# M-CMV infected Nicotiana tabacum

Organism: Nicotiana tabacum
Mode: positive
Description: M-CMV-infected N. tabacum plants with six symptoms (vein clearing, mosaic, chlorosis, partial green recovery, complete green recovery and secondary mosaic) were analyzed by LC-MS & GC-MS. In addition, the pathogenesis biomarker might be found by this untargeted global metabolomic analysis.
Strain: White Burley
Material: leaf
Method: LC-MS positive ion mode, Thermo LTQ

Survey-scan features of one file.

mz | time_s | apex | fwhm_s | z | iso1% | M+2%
930.2 | 336 | 9.4e3 | 5 | - | - | -
546.8 | 336 | 9.0e3 | 3 | - | - | -
433.5 | 336 | 8.6e3 | 2 | - | - | -
479.5 | 336 | 8.3e3 | 4 | - | - | -
130.0 | 336 | 8.3e3 | 7 | - | - | -
253.2 | 336 | 8.1e3 | 4 | - | - | -
251.3 | 336 | 7.9e3 | 4 | - | - | -
453.6 | 336 | 7.8e3 | 4 | - | - | -
518.1 | 337 | 4.5e4 | 2 | - | - | -
717.8 | 337 | 4.2e4 | 2 | - | - | -
788.9 | 337 | 3.8e4 | 3 | 1 | 63 | 22
313.3 | 337 | 3.6e4 | 2 | - | - | -
798.5 | 337 | 3.5e4 | 3 | - | - | -
881.0 | 337 | 3.5e4 | 4 | - | - | -
605.7 | 337 | 3.3e4 | 2 | - | - | -
992.9 | 337 | 3.2e4 | 3 | 1 | 40 | -
847.8 | 337 | 3.1e4 | 2 | - | - | -
901.7 | 337 | 3.0e4 | 11 | - | - | -
845.8 | 337 | 3.0e4 | 4 | - | - | -
331.5 | 337 | 3.0e4 | 4 | - | - | -
904.1 | 337 | 2.9e4 | 4 | - | - | -
902.9 | 337 | 2.9e4 | 3 | 1 | 79 | -
849.9 | 337 | 2.8e4 | 2 | 1 | 64 | -
923.8 | 337 | 2.8e4 | 4 | 1 | 79 | -
802.8 | 337 | 2.7e4 | 4 | - | - | -
883.1 | 337 | 2.6e4 | 3 | - | - | -
122.3 | 337 | 2.6e4 | 5 | - | - | -
839.6 | 337 | 2.6e4 | 7 | - | - | -
786.9 | 337 | 2.5e4 | 3 | - | - | -
705.8 | 337 | 2.4e4 | 4 | - | - | -
351.4 | 337 | 2.4e4 | 2 | - | - | -
925.8 | 337 | 2.4e4 | 4 | - | - | -
684.8 | 337 | 2.4e4 | 8 | - | - | -
927.0 | 337 | 2.3e4 | 3 | 1 | 42 | -
980.7 | 337 | 2.3e4 | 3 | 1 | 59 | -
706.9 | 337 | 2.3e4 | 2 | 1 | 72 | -
568.7 | 337 | 2.3e4 | 4 | 1 | 49 | -
556.5 | 337 | 2.3e4 | 2 | - | - | -
862.9 | 337 | 2.2e4 | 3 | - | - | -
796.3 | 337 | 2.2e4 | 4 | - | - | -
851.9 | 337 | 2.2e4 | 3 | 1 | 50 | -
987.8 | 337 | 2.1e4 | 3 | - | - | -
537.2 | 337 | 2.1e4 | 3 | - | - | -
738.9 | 337 | 2.0e4 | 4 | 1 | 57 | -
824.5 | 337 | 2.0e4 | 3 | - | - | -
986.5 | 337 | 2.0e4 | 4 | - | - | -
632.1 | 337 | 1.9e4 | 3 | - | - | -
522.5 | 337 | 1.9e4 | 3 | - | - | -
728.7 | 337 | 1.8e4 | 5 | - | - | -
399.5 | 337 | 1.8e4 | 4 | - | - | -
733.8 | 337 | 1.7e4 | 2 | - | - | -
725.9 | 337 | 1.7e4 | 3 | - | - | -
975.5 | 337 | 1.7e4 | 4 | 1 | 91 | -
726.8 | 337 | 1.7e4 | 2 | - | - | -
826.7 | 337 | 1.7e4 | 3 | - | - | -
813.9 | 337 | 1.6e4 | 2 | - | - | -
951.8 | 337 | 1.6e4 | 1 | 1 | 94 | -
921.8 | 337 | 1.6e4 | 2 | - | - | -
631.0 | 337 | 1.6e4 | 3 | - | - | -
558.7 | 337 | 1.6e4 | 2 | - | - | -
891.8 | 337 | 1.5e4 | 6 | - | - | -
858.6 | 337 | 1.5e4 | 3 | 1 | 78 | -
82.9 | 337 | 1.5e4 | 5 | - | - | -
663.8 | 337 | 1.5e4 | 3 | - | - | -
365.7 | 337 | 1.4e4 | 3 | - | - | -
405.3 | 337 | 1.4e4 | 3 | - | - | -
967.8 | 337 | 1.4e4 | 4 | - | - | -
641.8 | 337 | 1.4e4 | 5 | - | - | -
916.8 | 337 | 1.4e4 | 2 | - | - | -
756.2 | 337 | 1.4e4 | 4 | - | - | -
633.5 | 337 | 1.3e4 | 2 | - | - | -
966.9 | 337 | 1.3e4 | 10 | - | - | -
512.4 | 337 | 1.3e4 | 3 | - | - | -
709.0 | 337 | 1.2e4 | 3 | - | - | -
818.8 | 337 | 1.2e4 | 3 | 1 | 68 | -
805.9 | 337 | 1.1e4 | 4 | - | - | -
854.2 | 337 | 1.1e4 | 3 | - | - | -
285.4 | 337 | 1.0e4 | 5 | - | - | -
938.9 | 337 | 1.0e4 | 3 | - | - | -
293.3 | 337 | 1.0e4 | 5 | - | - | -
933.2 | 337 | 1.0e4 | 3 | - | - | -
782.2 | 337 | 1.0e4 | 7 | - | - | -
481.4 | 337 | 1.0e4 | 3 | - | - | -
999.6 | 337 | 8.9e3 | 6 | - | - | -
266.4 | 337 | 8.6e3 | 3 | - | - | -
417.5 | 337 | 8.5e3 | 4 | - | - | -
997.6 | 337 | 7.9e3 | 4 | - | - | -
829.8 | 337 | 4.0e4 | 3 | - | - | -
881.6 | 337 | 3.6e4 | 4 | - | - | -
346.3 | 337 | 3.3e4 | 8 | 1 | 37 | -
429.5 | 337 | 3.2e4 | 2 | - | - | -
291.3 | 337 | 2.9e4 | 2 | - | - | -
831.8 | 337 | 2.8e4 | 3 | 1 | 64 | -
836.7 | 337 | 2.5e4 | 3 | - | - | -
993.7 | 337 | 2.4e4 | 4 | 1 | 46 | -
861.8 | 337 | 2.2e4 | 3 | - | - | -
259.4 | 337 | 2.1e4 | 3 | - | - | -
630.0 | 337 | 2.0e4 | 2 | - | - | -
413.5 | 337 | 2.0e4 | 3 | - | - | -
395.4 | 337 | 2.0e4 | 2 | - | - | -
352.5 | 337 | 1.7e4 | 2 | - | - | -
825.9 | 337 | 1.7e4 | 3 | - | - | -
883.7 | 337 | 1.7e4 | 4 | - | - | -
837.4 | 337 | 1.4e4 | 2 | - | - | -
919.8 | 337 | 1.3e4 | 9 | - | - | -
976.3 | 337 | 1.3e4 | 4 | - | - | -
791.9 | 337 | 1.3e4 | 5 | - | - | -
935.5 | 337 | 1.3e4 | 2 | - | - | -
913.8 | 337 | 1.2e4 | 8 | 1 | 82 | -
717.0 | 337 | 1.2e4 | 2 | - | - | -
404.4 | 337 | 1.1e4 | 3 | - | - | -
788.5 | 337 | 1.1e4 | 3 | - | - | -
368.6 | 337 | 1.1e4 | 5 | - | - | -
463.2 | 337 | 1.1e4 | 5 | - | - | -
541.6 | 337 | 9.7e3 | 4 | - | - | -
812.7 | 337 | 9.6e3 | 2 | - | - | -
741.9 | 337 | 9.3e3 | 3 | - | - | -
377.3 | 338 | 4.1e4 | 3 | - | - | -
496.2 | 338 | 3.7e4 | 4 | - | - | -
373.3 | 338 | 3.0e4 | 1 | - | - | -
424.6 | 338 | 2.6e4 | 2 | 1 | 42 | -
476.4 | 338 | 2.5e4 | 3 | 1 | 41 | -
104.1 | 338 | 2.2e4 | 3 | - | - | -
297.3 | 338 | 2.0e4 | 2 | - | - | -
385.5 | 338 | 2.0e4 | 2 | - | - | -
340.5 | 338 | 1.3e4 | 3 | - | - | -
469.6 | 338 | 1.2e4 | 5 | - | - | -
193.0 | 338 | 1.0e4 | 3 | - | - | -
937.0 | 338 | 1.0e4 | 2 | - | - | -
740.8 | 338 | 9.8e3 | 3 | - | - | -
991.9 | 338 | 4.1e4 | 3 | - | - | -
292.3 | 338 | 3.5e4 | 2 | - | - | -
336.4 | 338 | 3.1e4 | 3 | - | - | -
341.5 | 338 | 2.7e4 | 5 | - | - | -
330.3 | 338 | 2.1e4 | 4 | - | - | -
527.5 | 338 | 8.6e3 | 3 | - | - | -
570.6 | 338 | 7.7e3 | 2 | - | - | -
775.7 | 339 | 2.0e4 | 3 | - | - | -
725.5 | 339 | 1.1e4 | 2 | - | - | -
810.9 | 339 | 8.4e3 | 3 | - | - | -
855.9 | 339 | 7.5e3 | 4 | - | - | -
270.5 | 339 | 3.8e4 | 2 | - | - | -
743.8 | 339 | 2.5e4 | 5 | 1 | 51 | -
731.8 | 339 | 1.6e4 | 4 | - | - | -
732.9 | 339 | 1.4e4 | 2 | - | - | -
640.8 | 339 | 9.0e3 | 2 | - | - | -
825.1 | 339 | 8.8e3 | 7 | - | - | -
427.4 | 339 | 3.2e4 | 3 | 1 | 34 | -
443.6 | 339 | 3.1e4 | 3 | - | - | -
350.4 | 339 | 2.0e4 | 5 | - | - | -
812.1 | 339 | 1.8e4 | 4 | - | - | -
712.4 | 339 | 1.6e4 | 5 | - | - | -
624.3 | 339 | 9.7e3 | 2 | - | - | -
683.0 | 339 | 9.0e3 | 4 | - | - | -
579.2 | 339 | 8.0e3 | 2 | - | - | -
934.0 | 339 | 7.5e3 | 8 | - | - | -
394.4 | 340 | 1.7e4 | 4 | - | - | -
977.8 | 340 | 1.3e4 | 1 | - | - | -
712.9 | 340 | 9.9e3 | 3 | - | - | -
603.5 | 340 | 9.7e3 | 3 | - | - | -
597.9 | 340 | 8.7e3 | 2 | - | - | -
643.7 | 340 | 8.0e3 | 2 | - | - | -
449.6 | 340 | 1.8e4 | 7 | - | - | -
792.8 | 340 | 1.3e4 | 5 | - | - | -
813.7 | 340 | 8.1e3 | 5 | - | - | -
957.9 | 341 | 2.3e4 | 2 | - | - | -
931.1 | 341 | 1.1e4 | 7 | - | - | -
450.6 | 341 | 9.3e3 | 8 | - | - | -
349.5 | 341 | 2.1e4 | 3 | - | - | -
759.5 | 341 | 1.8e4 | 3 | - | - | -
355.5 | 341 | 1.5e4 | 7 | - | - | -
417.5 | 341 | 1.5e4 | 3 | - | - | -
337.5 | 341 | 1.3e4 | 11 | - | - | -
939.4 | 341 | 1.3e4 | 3 | - | - | -
670.2 | 341 | 1.3e4 | 3 | - | - | -
980.2 | 341 | 1.1e4 | 4 | - | - | -
191.2 | 341 | 1.1e4 | 10 | - | - | -
188.2 | 341 | 9.2e3 | 6 | - | - | -
356.5 | 341 | 8.9e3 | 4 | - | - | -
170.2 | 341 | 8.4e3 | 6 | - | - | -
542.3 | 341 | 8.3e3 | 3 | - | - | -
283.1 | 341 | 8.3e3 | 2 | - | - | -
323.4 | 342 | 2.5e4 | 3 | - | - | -
793.5 | 342 | 2.0e4 | 2 | 1 | 57 | -
351.4 | 342 | 1.5e4 | 4 | - | - | -
651.8 | 342 | 1.5e4 | 3 | - | - | -
281.3 | 342 | 1.3e4 | 13 | - | - | -
160.3 | 342 | 1.2e4 | 3 | - | - | -
287.2 | 342 | 1.1e4 | 12 | - | - | -
857.6 | 342 | 8.9e3 | 3 | - | - | -
376.0 | 342 | 7.6e3 | 5 | - | - | -
90.1 | 342 | 2.0e4 | 3 | - | - | -
864.5 | 342 | 1.7e4 | 6 | - | - | -
354.5 | 342 | 1.6e4 | 3 | - | - | -
233.2 | 342 | 1.5e4 | 2 | - | - | -
129.1 | 342 | 1.5e4 | 11 | - | - | -
381.5 | 342 | 1.3e4 | 3 | - | - | -
316.3 | 342 | 1.2e4 | 10 | - | - | -
310.4 | 342 | 1.2e4 | 8 | - | - | -
114.2 | 342 | 1.1e4 | 6 | - | - | -
